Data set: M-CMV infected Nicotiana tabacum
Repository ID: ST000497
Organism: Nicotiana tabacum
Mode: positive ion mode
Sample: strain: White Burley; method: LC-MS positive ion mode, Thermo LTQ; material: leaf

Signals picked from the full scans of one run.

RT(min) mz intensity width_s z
3.91 501.3 9.2e3 3 -
3.92 477.4 3.2e4 2 -
3.92 216.1 2.6e4 3 -
3.92 193.2 2.6e4 3 -
3.92 250.2 1.6e4 2 -
3.92 364.2 1.5e4 4 -
3.92 755.7 1.2e4 3 -
3.92 620.1 1.1e4 3 -
3.93 293.3 2.8e4 2 -
3.93 519.3 1.8e4 6 1
3.93 272.2 1.1e4 13 -
3.93 244.2 9.6e3 19 -
3.93 233.2 4.9e4 3 -
3.93 467.5 1.9e4 2 -
3.93 518.9 1.8e4 3 -
3.93 778.6 1.7e4 4 1
3.93 754.7 1.6e4 5 -
3.93 541.4 9.1e3 4 -
3.94 341.3 1.7e4 3 1
3.94 363.3 1.3e4 4 -
3.94 282.2 1.3e4 2 -
3.94 403.2 9.7e3 3 -
3.95 362.3 2.1e4 2 -
3.95 442.2 9.4e3 3 -
3.95 451.2 2.0e4 2 -
3.95 333.3 1.9e4 2 -
3.95 317.3 1.2e4 5 -
3.95 340.3 1.1e4 3 -
3.96 189.0 3.9e4 2 -
3.96 355.3 3.4e4 2 -
3.96 356.3 2.7e4 2 -
3.96 357.3 1.5e4 3 -
3.96 310.2 1.2e4 3 -
3.96 314.2 1.0e4 3 -
3.96 351.2 9.9e3 3 -
3.96 468.1 9.0e3 4 -
3.97 238.2 2.6e4 2 -
3.97 452.2 1.4e4 3 1
3.97 523.5 1.2e4 9 -
3.97 522.4 9.1e3 2 -
3.97 111.0 9.0e3 5 -
3.98 489.6 1.4e4 2 -
3.98 138.1 1.1e4 33 -
3.98 618.3 1.0e4 3 -
3.98 218.1 2.6e4 4 -
3.98 179.3 2.4e4 15 -
3.99 303.3 5.0e4 3 -
3.99 320.1 3.5e4 2 -
3.99 321.2 1.6e4 2 -
3.99 602.3 1.4e4 3 -
3.99 322.3 9.6e3 3 -
3.99 398.0 8.8e3 5 -
4.00 603.0 2.8e4 2 -
4.00 624.2 2.7e4 2 -
4.00 604.2 2.6e4 3 -
4.00 318.3 2.0e4 2 -
4.00 601.8 2.0e4 2 -
4.00 821.4 1.6e4 5 -
4.00 401.3 1.3e4 3 -
4.00 323.4 2.8e4 2 -
4.00 86.3 1.9e4 18 -
4.00 299.3 1.8e4 2 -
4.00 469.4 9.4e3 2 -
4.01 264.2 4.9e4 2 1
4.01 242.1 2.7e4 2 -
4.01 221.3 1.8e4 3 -
4.01 296.1 1.2e4 7 -
4.01 243.2 1.0e4 8 -
4.01 290.1 1.0e4 3 -
4.02 454.4 2.0e4 7 -
4.02 839.6 1.6e4 3 -
4.02 381.4 1.5e4 2 -
4.02 452.2 1.2e4 2 -
4.02 262.3 1.0e4 4 -
4.02 511.6 1.0e4 2 -
4.02 361.3 9.3e3 3 -
4.02 700.3 2.0e4 3 -
4.02 226.2 1.7e4 4 -
4.02 282.2 1.6e4 2 -
4.02 98.9 1.4e4 89 -
4.02 248.2 1.1e4 6 -
4.02 126.1 9.1e3 60 -
4.02 887.8 9.0e3 2 -
4.03 224.2 4.0e4 2 -
4.03 225.2 3.0e4 3 -
4.03 115.0 1.8e4 33 -
4.03 247.2 1.8e4 2 -
4.03 346.2 1.8e4 3 -
4.04 526.3 3.2e4 3 -
4.04 529.1 3.0e4 2 -
4.04 527.0 2.5e4 2 -
4.04 308.2 2.3e4 3 -
4.04 578.7 1.8e4 2 1
4.04 529.7 1.6e4 4 -
4.04 313.3 1.0e4 6 -
4.04 418.6 9.1e3 3 -
4.04 664.9 8.8e3 2 -
4.05 246.1 3.1e4 3 -
4.05 413.4 2.2e4 4 -
4.05 459.2 3.5e4 2 1
4.05 481.5 2.1e4 2 1
4.05 251.2 1.4e4 2 -
4.05 441.4 1.1e4 8 -
4.06 548.1 2.0e4 3 1
4.06 373.4 1.7e4 2 -
4.06 867.5 9.3e3 3 -
4.07 805.4 1.8e4 4 1
4.07 531.3 9.8e3 3 -
4.08 295.8 2.1e4 3 -
4.08 192.1 2.1e4 11 -
4.08 339.3 1.0e4 2 -
4.08 175.1 9.4e3 12 -
4.08 407.2 9.4e3 4 -
4.09 129.1 1.9e4 50 -
4.09 790.6 1.9e4 2 1
4.09 294.3 1.7e4 3 -
4.09 392.2 1.5e4 5 -
4.09 308.2 2.3e4 3 -
4.09 981.4 1.1e4 1 1
4.09 365.4 1.1e4 4 -
4.09 397.5 9.8e3 3 -
4.10 88.1 2.9e4 103 -
4.10 101.0 1.7e4 30 -
4.10 160.2 1.6e4 23 -
4.10 92.2 1.4e4 8 -
4.11 820.7 4.8e4 2 -
4.11 114.1 1.6e4 37 -
4.11 162.2 1.3e4 7 -
4.11 428.3 1.1e4 2 -
4.11 338.4 1.0e4 4 -
4.11 235.1 2.3e4 4 -
4.11 242.1 2.1e4 3 -
4.11 536.2 1.7e4 5 -
4.11 968.5 1.6e4 3 -
4.11 269.1 1.4e4 2 -
4.11 354.3 1.4e4 2 -
4.11 875.4 1.4e4 2 1
4.11 859.5 1.4e4 2 -
4.11 865.5 1.3e4 2 1
4.12 244.2 5.5e4 2 1
4.12 249.2 2.5e4 2 -
4.12 268.2 2.3e4 2 -
4.12 227.1 1.9e4 3 -
4.12 457.5 1.8e4 2 -
4.12 273.3 1.3e4 2 -
4.12 874.5 1.3e4 2 -
4.12 469.3 1.1e4 5 -
4.12 537.3 9.7e3 13 -
4.12 541.5 9.2e3 4 -
4.12 877.4 9.2e3 3 -
4.12 473.6 8.8e3 4 -
4.12 493.5 8.8e3 7 -
4.13 292.3 1.6e4 2 -
4.13 298.2 1.2e4 4 -
4.13 451.5 9.6e3 6 -
4.14 133.0 1.9e4 96 -
4.14 286.3 1.1e4 8 -
4.14 528.4 1.0e4 3 1
4.14 275.3 9.2e3 3 -
4.14 388.0 9.2e3 3 -
4.14 105.1 1.9e4 25 -
4.15 861.9 9.7e3 4 -
4.16 593.2 3.4e4 2 -
4.16 594.1 2.1e4 2 -
4.17 305.2 4.8e4 3 -
4.17 519.7 2.8e4 4 -
4.17 584.2 9.5e3 3 -
4.18 757.5 3.1e4 2 -
4.18 520.1 2.8e4 3 1
4.18 991.6 2.3e4 2 1
4.18 294.2 1.8e4 2 -
4.18 411.5 1.5e4 3 -
4.18 829.8 1.4e4 1 -
4.18 485.3 1.4e4 3 -
4.18 345.3 9.4e3 3 -
4.19 752.2 5.4e4 2 1
4.19 241.1 3.5e4 2 -
4.19 216.2 3.0e4 4 -
4.19 389.4 2.7e4 2 -
4.19 807.4 2.3e4 2 -
4.19 242.2 1.7e4 2 -
4.19 291.3 1.3e4 2 -
4.19 412.4 1.0e4 2 -
4.19 86.2 1.0e4 4 -
4.19 483.1 9.8e3 3 -
4.20 805.3 5.3e4 2 -
4.20 353.3 2.3e4 2 1
4.20 606.3 2.2e4 3 1
4.20 827.5 1.8e4 3 1
4.20 611.4 1.4e4 4 -
4.20 612.4 1.1e4 2 -
4.20 331.3 1.4e4 5 -
4.20 368.2 1.1e4 4 -
4.21 402.1 4.9e4 3 1
4.21 207.2 4.8e4 3 -
4.21 347.3 2.0e4 3 -
4.21 837.1 1.6e4 5 -
4.21 541.4 1.1e4 4 -
4.22 548.1 5.5e4 2 -
4.22 218.1 2.9e4 3 -
4.22 341.4 2.8e4 4 -
4.22 531.2 2.3e4 2 1
4.22 226.1 1.8e4 2 -
4.22 254.2 1.5e4 5 -
4.22 547.0 1.4e4 3 -
4.22 361.4 1.8e4 2 -
4.22 822.3 1.8e4 6 -
4.22 240.2 1.2e4 5 -
4.22 357.2 8.9e3 4 -
4.23 194.2 4.8e4 3 -
4.23 523.4 1.3e4 3 -
4.23 356.2 1.2e4 3 -
4.23 300.5 1.1e4 6 -
4.23 459.4 9.1e3 8 -
4.24 187.1 4.3e4 3 -
4.24 250.1 4.3e4 2 -
4.24 390.3 2.6e4 2 -
4.24 255.2 1.6e4 4 -
4.24 362.3 1.3e4 5 -
4.24 243.2 1.2e4 4 -
4.24 458.2 1.1e4 2 -
4.24 328.3 9.6e3 4 -
4.25 806.6 3.7e4 4 -
4.25 389.3 2.2e4 2 -
4.25 522.4 1.3e4 4 -
4.25 744.3 1.2e4 4 -
4.25 327.3 1.0e4 4 -
4.25 309.3 3.9e4 2 1
4.25 291.2 1.7e4 2 -
4.25 793.4 1.7e4 2 1
4.25 821.2 1.6e4 2 -
4.25 367.4 9.1e3 7 -
4.26 238.2 2.4e4 3 -
4.26 260.2 1.5e4 2 -
4.26 836.5 1.3e4 2 1
4.26 822.6 1.2e4 4 -
4.27 554.4 2.8e4 2 1
4.27 441.4 1.0e4 10 -
4.27 411.4 9.4e3 3 -
4.27 484.4 9.0e3 7 -
4.28 237.2 2.4e4 2 -
4.28 805.4 2.1e4 3 -
4.28 406.2 1.5e4 2 -
4.28 80.2 1.2e4 4 -
4.28 489.6 1.2e4 4 -
4.28 433.4 2.8e4 2 1
4.28 976.6 2.2e4 2 -
4.28 511.5 9.3e3 4 -
4.29 268.2 2.1e4 2 -
4.29 829.6 2.1e4 2 1
4.29 824.3 1.7e4 2 -
4.29 512.4 8.8e3 3 -
4.30 363.3 9.6e3 4 -
4.30 290.4 4.4e4 2 -
4.30 664.3 2.7e4 2 1
4.30 669.6 2.6e4 2 -
4.31 317.5 2.0e4 2 -
4.31 344.4 1.7e4 2 -
4.31 121.1 8.9e3 22 -
4.32 323.3 5.3e4 2 1
4.32 303.4 2.7e4 3 -
4.32 231.3 1.3e4 9 -
4.32 283.2 9.7e3 3 -
4.32 265.3 9.5e3 5 -
4.33 405.3 2.5e4 2 -
4.33 390.2 2.3e4 2 -
4.33 406.2 1.9e4 2 -
4.33 520.2 1.8e4 2 -
4.33 226.1 1.6e4 2 -
4.33 404.4 1.5e4 3 -
4.33 525.6 1.4e4 2 1
4.33 334.4 1.0e4 3 -
4.33 985.7 9.7e3 3 -
4.34 315.3 1.4e4 2 -
4.34 493.4 2.9e4 2 1
4.34 823.2 2.2e4 2 -
4.34 286.4 1.9e4 5 -
4.34 300.3 1.5e4 5 -
4.34 382.4 1.1e4 7 -
4.34 667.6 8.8e3 5 -
4.35 331.3 1.8e4 2 -
4.35 178.2 1.5e4 6 -
4.35 761.4 1.1e4 2 -
4.36 352.1 3.5e4 2 -
4.36 578.8 2.6e4 2 -
4.36 312.3 1.5e4 3 -
4.36 284.4 1.1e4 17 -
4.36 330.3 1.1e4 3 -
4.37 579.3 1.6e4 5 -
4.37 459.5 1.3e4 3 -
4.37 353.4 1.2e4 2 -
4.37 337.4 9.7e3 10 -
4.37 445.3 9.2e3 6 -
4.37 699.6 9.0e3 3 1
4.37 805.4 4.5e4 2 -
4.37 377.3 2.3e4 2 1
4.37 373.1 1.6e4 2 -
4.37 827.6 1.5e4 3 1
4.37 422.3 1.2e4 4 -
4.37 694.3 1.1e4 2 1
4.38 752.2 2.9e4 2 1
4.38 371.5 1.4e4 3 -
4.38 311.3 1.1e4 3 -
4.39 220.2 4.0e4 2 -
4.39 225.1 2.0e4 4 -
4.39 582.2 1.0e4 6 -
4.40 190.2 3.0e4 2 -
4.40 381.4 2.5e4 6 -
4.40 338.2 1.0e4 4 -
4.40 492.4 9.6e3 3 -
4.41 215.2 1.2e4 7 -
4.42 823.5 1.9e4 4 -
4.42 94.1 1.8e4 42 -
4.42 821.4 1.2e4 3 -
4.42 822.5 1.2e4 4 -
4.42 385.4 1.2e4 4 -
4.42 463.3 1.0e4 2 -
4.43 358.4 3.2e4 2 -
4.43 258.1 1.5e4 3 -
4.43 387.4 1.0e4 6 -
4.43 104.0 1.7e4 63 -
4.44 882.5 1.7e4 4 -
4.44 952.5 1.5e4 3 -
4.44 836.4 1.2e4 3 -
4.44 887.7 1.2e4 4 1
4.44 989.5 9.0e3 3 -
4.44 538.2 8.8e3 4 -
4.44 969.4 8.8e3 4 -
4.45 587.5 2.6e4 3 -
4.45 845.6 2.6e4 4 -
4.45 835.9 2.3e4 3 -
4.45 865.4 1.7e4 3 1
4.45 871.2 1.5e4 3 -
4.45 645.4 1.0e4 4 -
4.45 448.4 9.7e3 4 -
4.45 844.7 9.6e3 3 -
4.46 860.4 5.0e4 3 1
4.46 863.5 4.9e4 2 1
4.46 826.9 2.7e4 2 1
4.46 846.5 2.6e4 2 1
4.46 545.5 1.9e4 4 -
4.46 870.6 1.9e4 2 -
4.46 893.4 1.9e4 3 1
4.46 415.4 1.7e4 4 -
4.46 867.5 1.5e4 3 1
4.46 457.4 1.5e4 5 -
4.46 432.2 1.3e4 2 -
4.46 478.5 1.3e4 5 -
4.46 885.8 1.3e4 3 1
4.46 443.4 1.2e4 3 -
4.46 541.3 1.2e4 3 -
4.46 439.6 1.1e4 5 -
4.46 869.5 1.1e4 5 -
4.46 447.4 9.8e3 8 -
4.46 913.1 9.7e3 2 1
4.46 710.3 9.6e3 4 -
4.46 875.8 9.1e3 3 1
4.46 407.5 3.3e4 3 1
4.46 483.4 1.8e4 3 1
4.46 251.2 1.6e4 4 -
4.46 715.6 1.6e4 4 1
4.46 858.4 1.3e4 3 -
4.46 951.6 1.3e4 3 -
4.46 268.2 1.2e4 3 -
4.46 617.3 1.1e4 3 -
4.46 441.6 1.0e4 5 -
4.46 882.0 9.9e3 9 -
4.46 423.4 9.3e3 6 -
4.47 226.1 4.0e4 2 -
4.47 222.0 3.7e4 2 -
4.47 346.1 2.4e4 2 -
4.47 329.4 2.1e4 3 -
4.47 374.3 1.9e4 2 -
4.47 489.4 1.3e4 3 -
4.47 351.4 1.3e4 2 -
4.47 589.6 1.3e4 3 1
4.47 411.3 1.1e4 3 -
4.47 231.1 1.0e4 3 -
4.47 585.5 9.9e3 5 -
4.47 397.4 9.6e3 3 -
4.48 976.6 3.2e4 2 -
4.48 433.3 3.1e4 2 1
4.48 360.3 1.3e4 5 -
4.48 535.5 1.2e4 4 -
4.48 446.4 1.0e4 3 -
4.48 581.6 9.5e3 3 -
4.48 383.5 9.3e3 10 -
4.48 410.5 8.9e3 5 -
4.49 953.8 3.9e4 3 -
4.49 389.4 1.6e4 2 -
4.49 328.3 1.4e4 2 -
4.49 246.2 1.1e4 5 -
4.49 603.6 3.2e4 2 1
4.49 638.6 1.8e4 3 -
4.49 361.4 1.7e4 4 -
4.49 637.5 1.5e4 2 -
4.49 155.1 1.5e4 61 -
4.49 639.5 1.4e4 2 -
4.49 337.3 1.2e4 3 -
4.49 465.2 1.2e4 2 -
